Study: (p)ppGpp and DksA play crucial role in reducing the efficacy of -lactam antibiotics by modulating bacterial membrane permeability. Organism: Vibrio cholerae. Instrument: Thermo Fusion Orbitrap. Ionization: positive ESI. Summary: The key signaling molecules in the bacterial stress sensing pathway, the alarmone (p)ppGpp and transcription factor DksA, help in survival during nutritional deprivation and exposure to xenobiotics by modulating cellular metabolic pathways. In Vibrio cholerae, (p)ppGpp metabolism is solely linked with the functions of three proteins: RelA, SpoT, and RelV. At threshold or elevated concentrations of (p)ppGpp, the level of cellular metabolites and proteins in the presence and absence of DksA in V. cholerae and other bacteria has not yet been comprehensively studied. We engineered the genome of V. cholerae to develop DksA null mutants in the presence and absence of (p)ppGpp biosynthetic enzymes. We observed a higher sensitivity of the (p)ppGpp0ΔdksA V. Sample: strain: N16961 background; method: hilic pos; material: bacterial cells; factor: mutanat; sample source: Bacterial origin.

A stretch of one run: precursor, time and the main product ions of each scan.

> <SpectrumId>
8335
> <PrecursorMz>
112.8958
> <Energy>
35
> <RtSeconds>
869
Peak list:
52.909 : 100 | 56.990 : 97 | 100.036 : 100

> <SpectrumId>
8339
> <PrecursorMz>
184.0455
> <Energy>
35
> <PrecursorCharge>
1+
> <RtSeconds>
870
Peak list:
58.945 : 21 | 73.037 : 21 | 94.119 : 18 | 101.009 : 59 | 102.009 : 18 | 111.100 : 20 | 119.020 : 100 | 120.020 : 25 | 125.108 : 24 | 143.036 : 28

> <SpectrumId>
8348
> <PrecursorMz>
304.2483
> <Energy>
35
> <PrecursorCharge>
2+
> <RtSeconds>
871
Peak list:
69.070 : 68 | 91.374 : 4 | 111.117 : 100 | 112.896 : 7 | 114.893 : 6 | 122.340 : 4 | 124.682 : 4 | 130.819 : 5 | 157.803 : 4 | 173.534 : 7 |
173.548 : 7 | 199.170 : 20 | 225.486 : 4 | 347.258 : 5 | 403.843 : 5 | 431.462 : 5 | 465.901 : 6 | 539.450 : 5

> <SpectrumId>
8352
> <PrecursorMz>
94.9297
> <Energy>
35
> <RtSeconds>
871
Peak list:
54.985 : 93 | 89.050 : 100

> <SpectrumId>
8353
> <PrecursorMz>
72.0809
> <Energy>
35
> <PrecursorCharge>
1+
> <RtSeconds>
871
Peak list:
50.239 : 18 | 52.250 : 20 | 64.900 : 20 | 70.028 : 20 | 72.081 : 100

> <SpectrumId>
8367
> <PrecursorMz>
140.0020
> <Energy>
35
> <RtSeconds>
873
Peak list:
69.034 : 100 | 93.929 : 21 | 94.114 : 26 | 123.883 : 24

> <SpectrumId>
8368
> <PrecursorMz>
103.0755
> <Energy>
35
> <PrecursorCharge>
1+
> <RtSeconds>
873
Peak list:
51.735 : 50 | 69.401 : 47 | 73.069 : 46 | 79.788 : 50 | 86.097 : 100 | 89.403 : 45

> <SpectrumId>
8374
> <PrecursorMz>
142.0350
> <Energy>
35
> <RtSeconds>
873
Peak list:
62.621 : 85 | 64.578 : 87 | 69.314 : 91 | 70.744 : 100 | 77.092 : 86 | 86.209 : 83 | 115.187 : 83

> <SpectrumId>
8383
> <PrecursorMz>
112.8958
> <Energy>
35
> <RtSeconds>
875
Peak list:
71.739 : 85 | 75.229 : 74 | 83.791 : 91 | 92.318 : 71 | 103.383 : 84 | 112.896 : 100

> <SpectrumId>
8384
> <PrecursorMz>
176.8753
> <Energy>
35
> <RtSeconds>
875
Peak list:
71.045 : 19 | 83.944 : 18 | 112.938 : 19 | 176.876 : 100

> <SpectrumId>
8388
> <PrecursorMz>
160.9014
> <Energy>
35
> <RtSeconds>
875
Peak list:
57.891 : 65 | 80.939 : 65 | 95.008 : 64 | 137.049 : 65 | 160.902 : 100

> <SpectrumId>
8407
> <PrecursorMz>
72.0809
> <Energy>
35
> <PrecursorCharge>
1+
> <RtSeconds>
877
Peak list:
50.774 : 16 | 66.734 : 17 | 68.620 : 17 | 72.081 : 100

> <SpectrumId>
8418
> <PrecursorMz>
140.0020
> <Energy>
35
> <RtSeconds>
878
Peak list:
69.034 : 100 | 89.973 : 28 | 104.141 : 26 | 116.986 : 30

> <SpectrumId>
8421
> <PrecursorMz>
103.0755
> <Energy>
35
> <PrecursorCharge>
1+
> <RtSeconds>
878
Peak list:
62.467 : 60 | 84.035 : 61 | 86.097 : 100

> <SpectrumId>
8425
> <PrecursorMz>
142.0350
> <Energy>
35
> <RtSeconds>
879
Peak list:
56.926 : 66 | 74.057 : 61 | 108.963 : 66 | 119.019 : 100

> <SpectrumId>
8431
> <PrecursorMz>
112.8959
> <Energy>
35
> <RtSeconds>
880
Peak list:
70.467 : 78 | 71.452 : 79 | 76.101 : 73 | 112.896 : 100

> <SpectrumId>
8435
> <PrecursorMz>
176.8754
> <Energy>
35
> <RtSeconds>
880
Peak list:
78.921 : 24 | 78.929 : 26 | 98.976 : 24 | 107.107 : 21 | 112.018 : 23 | 116.958 : 25 | 168.176 : 23 | 176.876 : 100

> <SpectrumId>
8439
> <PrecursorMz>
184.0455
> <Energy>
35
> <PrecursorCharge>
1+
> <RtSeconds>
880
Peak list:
55.222 : 19 | 62.427 : 16 | 101.008 : 53 | 119.019 : 100 | 122.688 : 18 | 173.534 : 25

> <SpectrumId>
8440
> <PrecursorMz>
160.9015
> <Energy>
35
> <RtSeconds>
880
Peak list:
55.915 : 90 | 71.095 : 95 | 154.895 : 100 | 157.026 : 100

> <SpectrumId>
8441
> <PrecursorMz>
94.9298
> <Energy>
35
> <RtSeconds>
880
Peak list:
50.288 : 100 | 88.373 : 85

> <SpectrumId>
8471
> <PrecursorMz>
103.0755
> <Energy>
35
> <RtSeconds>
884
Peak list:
53.417 : 46 | 61.172 : 47 | 65.418 : 41 | 69.302 : 44 | 74.316 : 44 | 78.469 : 44 | 80.983 : 50 | 84.226 : 46 | 86.097 : 100

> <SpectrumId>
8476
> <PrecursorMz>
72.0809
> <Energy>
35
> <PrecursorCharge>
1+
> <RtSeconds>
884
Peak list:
50.115 : 30 | 50.862 : 28 | 51.022 : 31 | 51.145 : 27 | 56.558 : 32 | 56.779 : 37 | 64.905 : 29 | 72.081 : 100

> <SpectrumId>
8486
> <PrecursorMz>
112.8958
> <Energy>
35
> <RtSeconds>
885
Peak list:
50.171 : 79 | 54.115 : 88 | 109.552 : 79 | 110.782 : 100

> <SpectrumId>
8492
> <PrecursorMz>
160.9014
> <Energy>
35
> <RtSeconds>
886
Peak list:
53.284 : 82 | 57.587 : 77 | 61.687 : 65 | 62.093 : 78 | 65.490 : 64 | 75.228 : 75 | 114.743 : 71 | 156.947 : 71 | 160.902 : 100

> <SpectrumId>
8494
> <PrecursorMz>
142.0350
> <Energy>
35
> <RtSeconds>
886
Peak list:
52.907 : 91 | 95.184 : 87 | 112.506 : 91 | 124.002 : 100

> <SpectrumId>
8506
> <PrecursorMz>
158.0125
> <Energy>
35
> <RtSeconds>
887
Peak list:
60.062 : 100

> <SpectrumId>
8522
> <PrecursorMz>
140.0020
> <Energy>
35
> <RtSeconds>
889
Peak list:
50.883 : 26 | 53.158 : 26 | 62.808 : 25 | 65.493 : 30 | 69.034 : 100 | 75.092 : 29 | 77.515 : 27 | 87.241 : 28 | 98.459 : 32 | 126.277 : 26

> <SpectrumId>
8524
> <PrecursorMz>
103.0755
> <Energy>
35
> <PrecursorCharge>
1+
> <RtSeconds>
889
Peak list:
62.205 : 69 | 62.442 : 69 | 63.855 : 74 | 69.570 : 68 | 70.444 : 68 | 71.789 : 70 | 86.097 : 100 | 97.902 : 68 | 98.125 : 70

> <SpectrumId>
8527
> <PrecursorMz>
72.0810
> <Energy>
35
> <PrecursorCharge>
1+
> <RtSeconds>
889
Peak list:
50.965 : 22 | 51.119 : 19 | 53.530 : 22 | 55.263 : 18 | 60.606 : 18 | 63.290 : 19 | 72.081 : 100

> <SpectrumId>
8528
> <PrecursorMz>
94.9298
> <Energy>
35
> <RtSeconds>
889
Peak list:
52.616 : 83 | 53.280 : 100 | 59.068 : 88 | 59.936 : 94

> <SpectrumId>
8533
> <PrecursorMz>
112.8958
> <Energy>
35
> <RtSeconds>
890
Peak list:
51.279 : 41 | 52.537 : 42 | 59.757 : 50 | 59.816 : 47 | 68.283 : 42 | 75.580 : 43 | 107.108 : 54 | 112.896 : 100

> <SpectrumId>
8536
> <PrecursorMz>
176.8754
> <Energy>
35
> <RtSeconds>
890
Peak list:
54.530 : 16 | 62.787 : 22 | 92.822 : 20 | 120.395 : 17 | 128.192 : 21 | 141.505 : 19 | 150.139 : 18 | 173.536 : 42 | 176.876 : 100

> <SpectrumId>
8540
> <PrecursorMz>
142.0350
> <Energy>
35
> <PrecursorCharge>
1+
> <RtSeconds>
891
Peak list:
65.041 : 98 | 66.917 : 91 | 76.939 : 100 | 92.899 : 98

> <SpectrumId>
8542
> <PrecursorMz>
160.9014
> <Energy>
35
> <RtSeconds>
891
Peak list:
97.053 : 68 | 143.987 : 60 | 160.902 : 100

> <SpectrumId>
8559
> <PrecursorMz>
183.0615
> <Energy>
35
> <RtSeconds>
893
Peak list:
50.941 : 13 | 59.081 : 12 | 82.998 : 21 | 101.009 : 74 | 119.020 : 90 | 124.025 : 15 | 142.035 : 100 | 160.046 : 70

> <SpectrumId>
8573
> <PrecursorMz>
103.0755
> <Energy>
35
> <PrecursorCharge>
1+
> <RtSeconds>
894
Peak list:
53.120 : 32 | 54.531 : 35 | 86.097 : 100

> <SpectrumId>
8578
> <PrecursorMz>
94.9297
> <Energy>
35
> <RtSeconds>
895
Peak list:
60.047 : 85 | 73.027 : 100 | 84.065 : 92

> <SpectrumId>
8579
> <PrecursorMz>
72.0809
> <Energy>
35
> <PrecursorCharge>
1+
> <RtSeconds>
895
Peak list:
60.080 : 25 | 62.293 : 24 | 72.081 : 100

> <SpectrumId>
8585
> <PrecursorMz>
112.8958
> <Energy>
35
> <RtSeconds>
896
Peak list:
62.248 : 76 | 91.761 : 100 | 112.896 : 78

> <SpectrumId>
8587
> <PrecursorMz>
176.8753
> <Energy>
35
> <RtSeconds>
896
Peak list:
50.376 : 17 | 52.560 : 17 | 61.211 : 20 | 71.285 : 16 | 89.302 : 17 | 96.727 : 18 | 170.669 : 16 | 173.536 : 59 | 176.876 : 100

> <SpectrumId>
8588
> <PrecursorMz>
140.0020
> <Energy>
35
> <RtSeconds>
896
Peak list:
50.566 : 44 | 51.502 : 48 | 53.459 : 40 | 56.474 : 45 | 69.034 : 100 | 69.341 : 39 | 78.593 : 43 | 86.480 : 42 | 119.357 : 45 | 130.884 : 46 |
136.611 : 49

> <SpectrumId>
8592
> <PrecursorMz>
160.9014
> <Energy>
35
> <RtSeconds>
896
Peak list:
55.289 : 53 | 58.627 : 49 | 66.798 : 54 | 88.132 : 48 | 90.544 : 47 | 91.140 : 57 | 110.040 : 50 | 115.184 : 51 | 149.828 : 58 | 160.902 : 100

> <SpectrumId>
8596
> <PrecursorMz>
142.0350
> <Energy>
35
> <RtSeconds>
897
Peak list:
63.738 : 95 | 67.111 : 89 | 96.596 : 100

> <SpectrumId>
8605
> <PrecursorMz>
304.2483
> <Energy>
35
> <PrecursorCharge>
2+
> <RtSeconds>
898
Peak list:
53.029 : 4 | 69.070 : 59 | 85.407 : 4 | 85.934 : 4 | 111.117 : 100 | 111.969 : 4 | 112.896 : 9 | 114.893 : 7 | 123.799 : 4 | 173.536 : 12 |
199.170 : 23

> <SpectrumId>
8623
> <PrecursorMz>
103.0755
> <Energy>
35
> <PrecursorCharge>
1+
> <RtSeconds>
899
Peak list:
50.322 : 42 | 51.006 : 41 | 86.097 : 100

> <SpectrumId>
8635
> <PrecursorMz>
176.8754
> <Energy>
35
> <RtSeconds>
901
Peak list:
50.233 : 19 | 50.843 : 20 | 53.488 : 18 | 57.970 : 19 | 58.714 : 19 | 65.314 : 18 | 68.272 : 20 | 68.574 : 20 | 77.541 : 19 | 171.842 : 20 |
176.876 : 100

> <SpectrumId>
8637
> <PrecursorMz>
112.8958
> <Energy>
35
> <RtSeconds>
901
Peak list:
50.570 : 68 | 51.912 : 80 | 55.675 : 70 | 56.253 : 74 | 61.441 : 72 | 63.171 : 89 | 68.833 : 81 | 95.517 : 75 | 100.339 : 73 | 105.833 : 74 |
112.896 : 100

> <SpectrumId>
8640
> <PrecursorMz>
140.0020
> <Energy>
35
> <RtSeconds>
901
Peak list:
56.892 : 38 | 69.034 : 100 | 70.008 : 36 | 138.164 : 33

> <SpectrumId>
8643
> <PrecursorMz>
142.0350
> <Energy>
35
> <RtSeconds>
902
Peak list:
53.275 : 70 | 68.136 : 84 | 82.968 : 79 | 104.166 : 100

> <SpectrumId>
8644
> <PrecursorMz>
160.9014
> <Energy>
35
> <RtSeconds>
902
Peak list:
56.849 : 57 | 68.440 : 63 | 72.434 : 62 | 75.364 : 72 | 87.343 : 66 | 88.616 : 66 | 91.209 : 57 | 131.581 : 59 | 139.129 : 69 | 160.902 : 100

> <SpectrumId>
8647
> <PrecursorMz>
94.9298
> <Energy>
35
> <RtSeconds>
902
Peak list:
59.973 : 87 | 65.959 : 88 | 94.930 : 100

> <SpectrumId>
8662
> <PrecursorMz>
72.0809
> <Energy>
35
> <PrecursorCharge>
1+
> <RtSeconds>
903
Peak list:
50.975 : 27 | 53.277 : 37 | 66.004 : 28 | 69.430 : 27 | 72.081 : 100

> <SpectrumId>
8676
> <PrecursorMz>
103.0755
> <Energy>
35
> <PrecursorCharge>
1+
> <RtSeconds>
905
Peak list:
55.197 : 59 | 55.975 : 54 | 60.275 : 63 | 65.200 : 72 | 69.665 : 65 | 73.202 : 73 | 76.700 : 61 | 86.097 : 100

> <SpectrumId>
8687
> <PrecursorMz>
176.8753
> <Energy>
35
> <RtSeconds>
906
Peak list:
59.028 : 18 | 76.968 : 21 | 120.980 : 23 | 156.128 : 20 | 176.876 : 100

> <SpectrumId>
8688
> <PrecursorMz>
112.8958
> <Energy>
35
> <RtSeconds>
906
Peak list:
55.121 : 100

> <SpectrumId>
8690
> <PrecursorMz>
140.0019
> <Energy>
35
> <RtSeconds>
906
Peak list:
57.457 : 29 | 57.602 : 24 | 69.034 : 100 | 77.220 : 24 | 84.279 : 23 | 106.177 : 25

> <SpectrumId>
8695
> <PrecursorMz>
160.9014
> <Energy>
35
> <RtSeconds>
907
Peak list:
55.946 : 60 | 57.572 : 72 | 60.075 : 64 | 64.850 : 64 | 88.293 : 72 | 102.347 : 66 | 117.310 : 67 | 148.655 : 72 | 153.648 : 68 | 160.902 : 100

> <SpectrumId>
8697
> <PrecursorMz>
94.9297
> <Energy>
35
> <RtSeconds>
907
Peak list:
50.023 : 98 | 64.995 : 100 | 72.044 : 91 | 79.869 : 87 | 83.080 : 92

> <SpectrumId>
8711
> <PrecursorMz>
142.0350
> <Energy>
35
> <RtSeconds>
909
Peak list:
58.967 : 90 | 69.008 : 87 | 83.933 : 96 | 99.891 : 100 | 114.081 : 92

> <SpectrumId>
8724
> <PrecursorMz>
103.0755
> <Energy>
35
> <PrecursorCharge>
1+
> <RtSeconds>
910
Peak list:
59.856 : 54 | 62.458 : 53 | 86.097 : 100

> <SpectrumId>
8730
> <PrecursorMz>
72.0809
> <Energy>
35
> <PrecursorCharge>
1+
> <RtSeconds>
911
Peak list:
55.293 : 17 | 61.415 : 16 | 65.513 : 18 | 67.334 : 21 | 72.081 : 100

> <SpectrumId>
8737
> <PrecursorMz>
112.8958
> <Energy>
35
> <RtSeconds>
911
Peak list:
51.820 : 63 | 52.139 : 64 | 52.591 : 72 | 60.708 : 60 | 61.649 : 64 | 76.762 : 61 | 97.764 : 68 | 99.213 : 68 | 112.896 : 100

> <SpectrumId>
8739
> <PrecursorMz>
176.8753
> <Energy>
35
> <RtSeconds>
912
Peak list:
54.000 : 20 | 71.878 : 19 | 76.925 : 21 | 109.122 : 25 | 176.876 : 100

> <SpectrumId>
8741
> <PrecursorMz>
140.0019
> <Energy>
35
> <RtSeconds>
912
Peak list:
64.972 : 29 | 69.034 : 100 | 101.871 : 21 | 122.151 : 23

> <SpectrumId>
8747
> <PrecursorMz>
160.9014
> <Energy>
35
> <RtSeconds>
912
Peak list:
103.906 : 55 | 142.942 : 53 | 153.177 : 52 | 160.902 : 100

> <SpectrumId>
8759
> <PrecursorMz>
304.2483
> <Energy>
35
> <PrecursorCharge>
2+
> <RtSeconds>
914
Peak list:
55.055 : 6 | 66.230 : 4 | 69.070 : 61 | 75.009 : 4 | 111.117 : 100 | 112.896 : 8 | 114.894 : 6 | 199.170 : 23

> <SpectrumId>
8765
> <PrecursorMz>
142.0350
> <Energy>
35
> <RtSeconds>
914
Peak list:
51.665 : 74 | 54.131 : 85 | 62.505 : 76 | 65.695 : 77 | 72.369 : 88 | 74.356 : 81 | 79.763 : 84 | 93.738 : 71 | 96.922 : 71 | 105.860 : 77 |
112.569 : 68 | 114.745 : 100 | 122.020 : 91 | 127.232 : 80

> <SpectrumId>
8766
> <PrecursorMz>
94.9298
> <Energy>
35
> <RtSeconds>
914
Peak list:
68.509 : 67 | 79.088 : 100 | 89.255 : 72 | 91.504 : 82

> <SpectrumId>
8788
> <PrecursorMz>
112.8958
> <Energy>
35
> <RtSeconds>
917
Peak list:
50.819 : 64 | 54.562 : 76 | 64.481 : 59 | 72.183 : 59 | 89.011 : 61 | 96.265 : 64 | 105.600 : 61 | 112.896 : 100

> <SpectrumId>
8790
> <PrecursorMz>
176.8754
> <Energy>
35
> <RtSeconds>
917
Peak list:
50.093 : 16 | 53.429 : 17 | 54.318 : 17 | 65.314 : 19 | 81.997 : 18 | 114.377 : 20 | 132.769 : 23 | 147.238 : 22 | 168.138 : 19 | 173.546 : 56 |
176.876 : 100

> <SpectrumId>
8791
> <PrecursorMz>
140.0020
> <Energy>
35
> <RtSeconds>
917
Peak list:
50.957 : 26 | 53.063 : 26 | 59.999 : 31 | 69.024 : 27 | 69.034 : 100 | 115.845 : 27

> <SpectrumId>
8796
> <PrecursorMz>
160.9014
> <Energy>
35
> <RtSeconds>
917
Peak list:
51.578 : 100 | 53.246 : 76 | 53.837 : 86 | 57.512 : 78 | 60.856 : 84 | 62.798 : 81 | 67.225 : 86 | 95.543 : 94 | 109.119 : 96 | 110.191 : 86 |
111.319 : 86 | 116.759 : 86 | 120.019 : 91

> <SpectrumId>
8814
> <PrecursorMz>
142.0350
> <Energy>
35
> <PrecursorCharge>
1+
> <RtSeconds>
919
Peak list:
56.312 : 71 | 62.432 : 93 | 65.028 : 100 | 72.095 : 99 | 91.366 : 81 | 97.189 : 81 | 138.067 : 84

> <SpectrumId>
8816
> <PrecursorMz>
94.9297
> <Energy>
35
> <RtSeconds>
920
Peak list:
67.832 : 93 | 86.755 : 100
